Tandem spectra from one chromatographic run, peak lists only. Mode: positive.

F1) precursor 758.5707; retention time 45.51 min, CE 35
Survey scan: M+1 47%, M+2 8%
617.3812 <100>
476.4634 <11>
504.2607 <10>
478.4752 <6>
740.6630 <5>
575.6995 <5>
389.2767 <5>
494.1474 <5>
335.0696 <5>
739.9646 <4>
636.7363 <4>
449.1132 <3>
301.2463 <3>
721.3607 <3>

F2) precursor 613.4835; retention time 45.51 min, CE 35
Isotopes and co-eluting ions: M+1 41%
595.4423 <100>
521.4755 <51>
539.3942 <29>
503.4149 <25>
337.3213 <12>
489.3578 <11>
335.3597 <10>
529.4505 <8>
557.4990 <8>
475.3035 <8>
543.3735 <7>
517.4423 <7>
333.3225 <7>
383.2977 <6>

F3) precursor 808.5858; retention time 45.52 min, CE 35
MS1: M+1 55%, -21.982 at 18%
780.2618 <100>
504.2839 <58>
522.4294 <47>
790.6069 <45>
791.4023 <31>
697.3222 <25>
526.3694 <24>
680.4164 <20>
379.2485 <19>
773.2099 <16>
667.5421 <15>
445.3056 <14>
387.3148 <12>
468.2390 <11>

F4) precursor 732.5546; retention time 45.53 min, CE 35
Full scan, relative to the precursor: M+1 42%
476.2127 <100>
496.4193 <62>
478.3298 <42>
591.6085 <14>
476.8232 <13>
468.2367 <12>
566.4796 <10>
549.4037 <9>
504.3212 <6>
590.5238 <4>
267.2394 <4>
603.3037 <4>

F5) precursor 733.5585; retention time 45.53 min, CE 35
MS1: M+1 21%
496.3097 <100>
478.2156 <82>
479.4420 <81>
476.3339 <71>
497.2848 <46>
550.4749 <36>
477.1630 <25>
451.4066 <10>
571.6115 <7>
493.8937 <7>
495.3767 <7>
716.6486 <7>
525.0669 <6>
386.2173 <5>

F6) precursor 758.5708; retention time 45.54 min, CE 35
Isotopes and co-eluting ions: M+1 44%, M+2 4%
617.5185 <100>
504.3400 <18>
494.3397 <9>
476.3159 <9>
603.3613 <8>
363.4100 <6>
387.4353 <4>
721.5080 <4>
739.2985 <3>
335.3929 <3>
722.3953 <3>
615.4003 <3>
297.3142 <3>
478.3734 <3>

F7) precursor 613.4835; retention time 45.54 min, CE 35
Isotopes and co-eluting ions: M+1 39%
595.4099 <100>
521.4778 <60>
539.4837 <33>
503.3271 <25>
489.4081 <14>
337.3279 <11>
335.2245 <10>
557.4172 <10>
577.4666 <9>
529.3337 <9>
543.4162 <7>
241.2529 <7>
355.3539 <7>
333.2580 <7>

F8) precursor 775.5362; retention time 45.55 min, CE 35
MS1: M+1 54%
613.4620 <100>
757.2026 <27>
721.5327 <14>
701.7055 <13>
611.5031 <9>
630.3832 <9>
405.1558 <9>
739.3028 <7>
337.3531 <7>
379.2513 <6>
645.3776 <6>
571.3705 <5>
595.5165 <5>
545.2726 <5>

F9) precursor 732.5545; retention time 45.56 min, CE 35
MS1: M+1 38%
496.0427 <100>
476.3326 <88>
478.2410 <30>
468.1116 <23>
695.8699 <19>
590.5002 <18>
417.1594 <17>
504.1755 <17>
714.9575 <14>
549.3317 <11>
494.2878 <10>
589.4760 <6>

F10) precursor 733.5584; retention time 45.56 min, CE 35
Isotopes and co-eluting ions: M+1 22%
476.3980 <100>
497.2153 <70>
478.2676 <66>
496.3123 <46>
592.9134 <37>
469.4615 <25>
479.2812 <23>
228.8855 <17>
477.0853 <14>
222.0852 <10>
550.5472 <10>
675.5503 <9>
523.0445 <9>

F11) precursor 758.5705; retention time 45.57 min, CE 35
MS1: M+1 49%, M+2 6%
617.4825 <100>
504.5390 <23>
740.5818 <16>
476.4811 <11>
503.3587 <8>
364.1476 <7>
556.1081 <6>
681.0560 <6>
680.3979 <5>
704.1393 <5>
722.6970 <5>
709.6214 <5>
496.3239 <5>
335.1498 <4>

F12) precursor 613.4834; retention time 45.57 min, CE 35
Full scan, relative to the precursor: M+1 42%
595.3972 <100>
521.4504 <62>
539.5036 <31>
503.4321 <27>
543.3772 <12>
489.3310 <12>
335.2213 <11>
529.4422 <11>
337.2853 <10>
557.3904 <8>
451.3716 <8>
297.2749 <7>
517.4312 <7>
475.3489 <7>

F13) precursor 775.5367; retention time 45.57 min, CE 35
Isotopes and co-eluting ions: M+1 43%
613.4968 <100>
757.4365 <32>
739.3690 <24>
721.2843 <19>
683.4722 <9>
703.5493 <7>
752.2491 <6>
679.4869 <5>
503.4949 <4>
625.5851 <4>
341.1181 <4>
637.7289 <4>
313.2490 <4>
387.4521 <4>

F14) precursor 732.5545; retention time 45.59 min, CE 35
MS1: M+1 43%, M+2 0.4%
478.4969 <100>
496.3552 <79>
504.6050 <35>
450.4321 <29>
664.5715 <20>
713.2663 <17>
591.5941 <12>
417.0963 <11>
468.2616 <10>
560.2982 <9>
589.2985 <8>
522.3709 <6>
465.8757 <6>
549.2687 <5>

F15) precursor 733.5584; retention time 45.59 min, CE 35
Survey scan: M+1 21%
497.5057 <100>
479.2464 <71>
476.6899 <70>
478.3250 <63>
549.3660 <61>
496.2335 <41>
684.4970 <29>
451.2418 <24>
505.6576 <17>
468.7326 <17>
465.9896 <14>
614.2468 <12>
571.2857 <9>
450.3775 <8>

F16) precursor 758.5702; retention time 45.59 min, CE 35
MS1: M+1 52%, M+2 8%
617.3563 <100>
476.3585 <11>
703.4022 <8>
522.1608 <7>
369.2986 <7>
739.2831 <6>
722.5370 <6>
504.3685 <6>
721.4047 <6>
461.5647 <6>
595.2704 <5>
387.3528 <4>
704.7399 <4>
740.3880 <4>

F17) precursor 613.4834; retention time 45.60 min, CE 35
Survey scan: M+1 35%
595.4125 <100>
521.4055 <48>
539.4282 <34>
503.4168 <23>
337.2280 <15>
489.3166 <12>
335.3008 <11>
529.3540 <11>
333.1786 <9>
475.4002 <8>
557.3364 <8>
577.5281 <8>
487.3563 <7>
517.4025 <6>

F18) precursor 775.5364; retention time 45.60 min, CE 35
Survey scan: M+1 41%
613.3944 <100>
757.3071 <35>
739.4883 <22>
721.3067 <11>
693.0539 <6>
697.6047 <6>
611.6649 <6>
461.2753 <5>
335.3294 <5>
541.3196 <5>
479.1730 <5>
631.3247 <4>
405.2139 <4>
711.3476 <4>

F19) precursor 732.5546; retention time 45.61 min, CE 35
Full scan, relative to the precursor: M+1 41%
496.3539 <100>
476.2699 <81>
478.3771 <36>
504.3481 <13>
468.1093 <10>
494.3370 <8>
590.7003 <7>
696.2212 <6>
549.4919 <5>
450.5156 <4>
603.7516 <3>
414.2980 <2>
591.3527 <2>

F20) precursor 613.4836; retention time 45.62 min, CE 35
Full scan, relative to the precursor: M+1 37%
595.3701 <100>
521.5029 <54>
539.4404 <34>
503.3516 <25>
335.2748 <14>
557.2846 <13>
337.2880 <13>
489.4066 <13>
529.2534 <12>
543.3181 <10>
475.4318 <9>
333.3070 <8>
517.3729 <8>
491.3882 <8>

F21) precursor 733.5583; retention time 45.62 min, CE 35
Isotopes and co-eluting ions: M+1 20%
476.4573 <100>
477.3715 <90>
479.3745 <71>
450.5104 <52>
496.2220 <40>
497.5017 <40>
550.3111 <29>
519.0728 <18>
505.6545 <15>
608.7473 <8>

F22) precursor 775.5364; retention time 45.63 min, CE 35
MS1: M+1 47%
613.4584 <100>
757.4147 <25>
739.2856 <22>
721.2406 <12>
645.4544 <11>
703.6269 <10>
611.4299 <7>
703.0204 <6>
679.4188 <6>
423.3063 <5>
369.1259 <4>
375.3022 <4>
381.1592 <4>
497.4018 <4>

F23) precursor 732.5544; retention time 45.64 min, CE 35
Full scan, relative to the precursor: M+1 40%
478.2248 <100>
476.3928 <77>
496.5433 <45>
549.4226 <27>
450.2545 <24>
468.2510 <23>
590.2406 <15>
552.7673 <13>
522.2825 <11>
504.6733 <11>
591.4033 <8>
607.5929 <8>
714.4378 <7>
588.1263 <6>

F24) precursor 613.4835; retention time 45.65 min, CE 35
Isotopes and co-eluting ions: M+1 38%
595.3843 <100>
521.4107 <53>
539.5002 <26>
503.3965 <26>
335.2397 <12>
489.2885 <11>
543.4559 <11>
557.3846 <10>
529.5097 <9>
337.3243 <8>
475.4315 <7>
517.2302 <6>
577.4566 <6>
515.4089 <6>

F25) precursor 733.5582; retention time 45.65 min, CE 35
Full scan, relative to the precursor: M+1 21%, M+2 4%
478.5009 <100>
476.3925 <48>
477.1993 <47>
494.0467 <38>
450.4787 <34>
496.4417 <28>
451.4892 <23>
497.2220 <22>
567.5111 <19>
469.5674 <19>
592.4581 <17>
571.5307 <17>
521.5331 <14>
417.4812 <11>

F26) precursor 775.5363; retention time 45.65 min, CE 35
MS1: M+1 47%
613.3958 <100>
757.1716 <26>
721.3868 <24>
739.2922 <14>
611.3472 <9>
757.7774 <9>
679.2595 <8>
697.3785 <8>
595.4721 <7>
479.2404 <7>
685.6210 <6>
503.1906 <6>
677.3249 <6>
655.4370 <6>

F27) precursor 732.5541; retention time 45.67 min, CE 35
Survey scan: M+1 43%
496.2886 <100>
476.3622 <99>
478.4805 <69>
712.8925 <26>
468.5355 <22>
307.2901 <19>
549.3586 <12>
378.3300 <10>
590.5795 <10>
520.9470 <8>
419.2261 <7>
494.5745 <6>
299.2556 <5>
684.0000 <4>

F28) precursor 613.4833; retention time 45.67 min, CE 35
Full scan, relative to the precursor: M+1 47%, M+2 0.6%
595.4375 <100>
521.3911 <51>
539.4981 <28>
503.4494 <22>
335.3172 <13>
489.3995 <11>
337.3489 <11>
557.3723 <9>
577.4118 <7>
333.2562 <7>
383.3229 <7>
451.4310 <6>
241.2274 <6>
475.3689 <6>

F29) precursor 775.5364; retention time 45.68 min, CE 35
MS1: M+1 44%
613.4460 <100>
757.2346 <47>
739.5350 <19>
721.5569 <15>
703.3908 <9>
595.3821 <8>
625.4656 <8>
611.4175 <6>
369.3779 <6>
679.3486 <6>
599.5518 <5>
631.1506 <5>
665.5485 <5>
645.4606 <5>

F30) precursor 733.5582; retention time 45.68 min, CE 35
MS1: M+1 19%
505.2325 <100>
479.2881 <90>
476.1586 <82>
477.2849 <58>
497.4100 <54>
702.0009 <51>
523.2319 <50>
479.9243 <48>
715.7644 <30>
583.4991 <29>
478.2757 <28>
550.4001 <26>
706.3273 <26>
504.2122 <21>

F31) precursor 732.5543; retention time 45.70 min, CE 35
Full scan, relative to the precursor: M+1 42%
476.3859 <100>
496.1982 <47>
478.1394 <19>
504.0111 <7>
590.7661 <6>
714.3831 <5>
496.8835 <5>
713.1838 <5>
549.2895 <5>
468.1328 <4>

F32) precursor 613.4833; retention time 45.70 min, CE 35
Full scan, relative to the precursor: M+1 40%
595.4180 <100>
521.3472 <56>
539.4634 <33>
503.4199 <25>
489.3280 <12>
543.3865 <12>
337.3341 <10>
557.4350 <8>
313.3202 <8>
529.4429 <8>
335.3731 <7>
333.2711 <7>
355.3087 <7>
383.3281 <7>

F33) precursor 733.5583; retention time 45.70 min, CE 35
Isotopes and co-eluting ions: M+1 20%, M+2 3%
477.3798 <100>
476.3604 <89>
533.2897 <64>
479.3611 <58>
451.2885 <54>
497.2454 <50>
468.4938 <44>
523.4655 <36>
550.3754 <29>
335.1196 <28>
496.1515 <27>
469.1984 <25>
478.4133 <22>
461.3746 <19>

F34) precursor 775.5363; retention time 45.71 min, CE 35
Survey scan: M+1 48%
613.5073 <100>
757.3677 <25>
739.3696 <23>
721.3454 <20>
697.2148 <12>
701.7462 <12>
595.3294 <10>
679.2839 <8>
335.3984 <6>
611.4155 <6>
655.5067 <6>
443.4237 <5>
479.2219 <5>
703.3901 <4>

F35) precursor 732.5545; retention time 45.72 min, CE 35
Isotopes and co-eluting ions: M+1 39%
476.3552 <100>
478.3348 <94>
549.3514 <77>
496.3075 <53>
450.2772 <30>
468.3986 <12>
313.3066 <8>
504.6143 <7>
595.3899 <7>
420.1713 <7>
648.4619 <5>
419.1715 <5>
591.0397 <5>
470.5674 <4>

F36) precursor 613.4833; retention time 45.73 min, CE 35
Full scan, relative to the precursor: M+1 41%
595.4590 <100>
521.3850 <61>
539.3593 <27>
503.4868 <23>
489.2824 <15>
335.2846 <11>
337.3622 <11>
557.3304 <10>
529.4465 <8>
577.4841 <7>
517.4675 <7>
355.2719 <7>
475.3693 <6>
515.4459 <6>

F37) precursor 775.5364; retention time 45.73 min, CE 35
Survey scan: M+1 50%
613.4823 <100>
739.3532 <18>
757.2786 <18>
611.4623 <9>
721.2993 <8>
679.3181 <5>
595.2931 <4>
335.2045 <4>
637.3365 <4>
539.4452 <4>
405.3041 <3>
501.4375 <3>
701.8282 <3>
619.5916 <3>

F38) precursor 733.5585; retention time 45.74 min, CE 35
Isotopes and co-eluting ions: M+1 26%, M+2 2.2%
497.3987 <100>
479.3418 <81>
477.2557 <65>
505.3693 <60>
478.2098 <39>
451.1050 <38>
496.1437 <32>
476.3989 <27>
550.7261 <23>
468.1845 <20>
495.1166 <19>
701.3054 <16>
417.2616 <15>
690.7654 <14>

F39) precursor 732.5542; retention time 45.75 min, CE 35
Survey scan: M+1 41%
496.3099 <100>
476.1870 <43>
476.8305 <31>
494.3787 <27>
549.5521 <20>
478.2285 <18>
468.2435 <16>
715.3754 <12>
696.4103 <11>
673.5910 <10>
504.3794 <7>
512.7723 <5>

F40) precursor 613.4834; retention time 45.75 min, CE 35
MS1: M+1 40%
595.4018 <100>
521.5019 <54>
503.4534 <27>
539.4135 <24>
335.3449 <14>
557.4891 <13>
543.4905 <10>
337.2982 <9>
489.4314 <9>
529.4256 <9>
475.3918 <7>
333.3288 <6>
369.3943 <6>
341.3786 <6>

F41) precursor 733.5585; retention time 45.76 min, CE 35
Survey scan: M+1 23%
496.3116 <100>
477.3702 <92>
476.2107 <71>
479.5624 <70>
724.3474 <51>
550.2951 <46>
450.4249 <43>
716.1036 <35>
592.6027 <25>
497.3642 <23>
504.4857 <17>
492.2599 <15>
478.4888 <15>
451.2508 <14>

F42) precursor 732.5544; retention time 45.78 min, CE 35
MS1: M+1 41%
476.3853 <100>
478.4509 <78>
494.3425 <78>
496.0901 <58>
590.4207 <28>
571.8081 <19>
310.1837 <17>
714.5388 <16>
454.2346 <14>
549.5261 <11>
450.4000 <8>

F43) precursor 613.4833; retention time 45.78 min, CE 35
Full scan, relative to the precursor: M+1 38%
595.3920 <100>
521.3919 <46>
539.4053 <28>
503.4047 <24>
489.3575 <11>
337.3481 <10>
335.4012 <10>
543.4146 <8>
557.4085 <8>
529.4401 <7>
577.4538 <7>
317.2596 <6>
517.5079 <6>
515.3893 <6>

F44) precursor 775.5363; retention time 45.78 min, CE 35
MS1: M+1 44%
613.4733 <100>
757.2666 <19>
739.2497 <11>
721.4323 <7>
703.6543 <5>
756.6352 <4>
505.5159 <4>
417.4260 <4>
405.1798 <4>
611.5085 <4>
679.4178 <4>
335.3885 <3>
595.2841 <3>
557.4291 <3>

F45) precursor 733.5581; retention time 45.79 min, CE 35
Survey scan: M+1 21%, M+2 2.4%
497.4291 <100>
477.1866 <69>
550.2497 <30>
496.4321 <30>
478.3905 <29>
505.5530 <29>
500.1492 <23>
388.1542 <21>
468.3360 <16>
715.4313 <15>
443.2509 <10>
701.6230 <8>
645.3264 <7>
576.4379 <7>

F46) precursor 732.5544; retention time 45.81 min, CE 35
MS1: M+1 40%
496.3461 <100>
476.4023 <72>
478.4411 <49>
549.3738 <36>
450.1861 <30>
494.6547 <16>
591.6522 <7>
590.4483 <5>

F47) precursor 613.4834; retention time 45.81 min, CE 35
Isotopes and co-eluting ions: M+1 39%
595.4079 <100>
521.3548 <54>
539.4439 <25>
503.4771 <22>
337.2652 <11>
489.3724 <11>
335.3222 <10>
557.3855 <8>
543.3766 <8>
529.4100 <8>
577.4891 <7>
333.2969 <7>
259.3233 <6>
355.3569 <6>

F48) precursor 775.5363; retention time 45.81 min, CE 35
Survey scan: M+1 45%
613.5015 <100>
757.4068 <32>
739.4916 <12>
611.5411 <9>
721.4012 <9>
701.8195 <7>
461.4048 <5>
679.4485 <5>
625.4747 <5>
703.2766 <5>
335.3962 <5>
641.3268 <5>
459.5183 <4>
329.2001 <4>

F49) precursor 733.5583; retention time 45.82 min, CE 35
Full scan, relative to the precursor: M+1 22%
476.3996 <100>
496.2972 <82>
451.3101 <42>
497.3312 <28>
477.2031 <19>
469.4268 <11>
417.9947 <10>
504.3225 <8>
495.4379 <8>
468.5217 <6>

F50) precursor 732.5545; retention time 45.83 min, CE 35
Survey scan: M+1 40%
476.3989 <100>
549.4102 <40>
504.3511 <14>
450.3505 <9>
469.5660 <7>
513.3401 <6>
590.2580 <6>
496.3209 <6>

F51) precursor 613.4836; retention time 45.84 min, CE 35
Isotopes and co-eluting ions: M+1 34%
595.4048 <100>
521.3708 <54>
503.4149 <25>
539.3312 <24>
335.3713 <11>
557.3890 <10>
489.4058 <9>
337.2971 <8>
397.3492 <7>
327.3370 <7>
531.3567 <7>
341.4156 <6>
567.3919 <6>
323.2482 <6>

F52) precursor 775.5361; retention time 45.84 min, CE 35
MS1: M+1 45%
613.5244 <100>
757.3641 <25>
739.3675 <13>
679.4348 <10>
721.4801 <10>
631.3588 <8>
703.3882 <5>
413.8235 <5>
655.4294 <3>
611.6006 <3>
685.5345 <3>
387.4083 <3>
697.4419 <3>
583.5383 <3>

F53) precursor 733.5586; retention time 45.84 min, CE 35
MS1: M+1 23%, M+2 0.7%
478.2472 <100>
476.4487 <83>
479.4185 <78>
419.0268 <74>
497.0910 <61>
540.6712 <44>
477.3792 <36>
523.5228 <34>
550.5296 <30>
496.4440 <29>
701.5394 <20>
468.2863 <14>
505.2784 <13>

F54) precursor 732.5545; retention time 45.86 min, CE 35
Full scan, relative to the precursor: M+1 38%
478.4568 <100>
476.3027 <84>
549.8249 <83>
528.1559 <44>
606.6392 <44>
504.7500 <37>
496.4471 <18>

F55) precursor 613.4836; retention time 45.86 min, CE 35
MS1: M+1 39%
595.4314 <100>
521.4616 <51>
539.4074 <34>
503.3631 <28>
489.3622 <14>
337.3524 <12>
543.4191 <11>
335.2683 <10>
557.4581 <9>
517.3411 <9>
529.3286 <8>
577.4577 <8>
383.3216 <7>
241.1893 <7>

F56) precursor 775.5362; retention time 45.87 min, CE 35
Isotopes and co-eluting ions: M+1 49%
613.5220 <100>
757.3879 <25>
721.4339 <11>
739.5269 <10>
696.9349 <6>
625.3358 <6>
611.7379 <5>
611.1160 <5>
569.3798 <4>
679.4385 <4>
665.5353 <4>
539.6328 <3>
521.5352 <3>
443.3918 <3>

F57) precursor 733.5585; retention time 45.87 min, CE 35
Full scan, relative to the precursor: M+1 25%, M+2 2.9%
496.4353 <100>
477.4067 <50>
479.4379 <42>
476.4167 <36>
497.5019 <29>
450.6891 <18>
469.3190 <17>
505.5638 <15>
582.5128 <14>
478.4729 <13>
659.1264 <10>
571.1866 <8>
451.4628 <7>

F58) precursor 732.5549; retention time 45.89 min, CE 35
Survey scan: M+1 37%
476.3535 <100>
496.3115 <87>
478.3953 <48>
549.3305 <29>
429.3918 <16>
590.8963 <8>
504.4966 <8>
341.1291 <8>
450.3217 <5>

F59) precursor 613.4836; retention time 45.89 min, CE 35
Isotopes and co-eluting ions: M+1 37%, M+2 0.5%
595.4573 <100>
521.4278 <52>
539.4070 <29>
503.3177 <21>
335.3074 <14>
337.3942 <13>
517.4522 <12>
577.4459 <12>
489.3983 <11>
557.5270 <9>
543.3693 <8>
529.3723 <8>
333.3225 <7>
515.2346 <6>

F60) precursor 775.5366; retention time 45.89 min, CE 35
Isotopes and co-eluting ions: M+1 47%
613.4124 <100>
757.2154 <31>
739.3846 <16>
721.4982 <15>
703.4824 <9>
645.2037 <8>
595.4685 <8>
521.3405 <6>
479.4340 <5>
491.1981 <5>
387.3762 <5>
611.5463 <5>
397.6616 <4>
679.5178 <4>

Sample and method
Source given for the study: Spinacia oleracea
Mass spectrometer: LTQ-FT (Thermo Fisher Scientific)
This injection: organism: Spinacia oleracea; cultivar: Wasesaradaakari; treatment: UV cut film
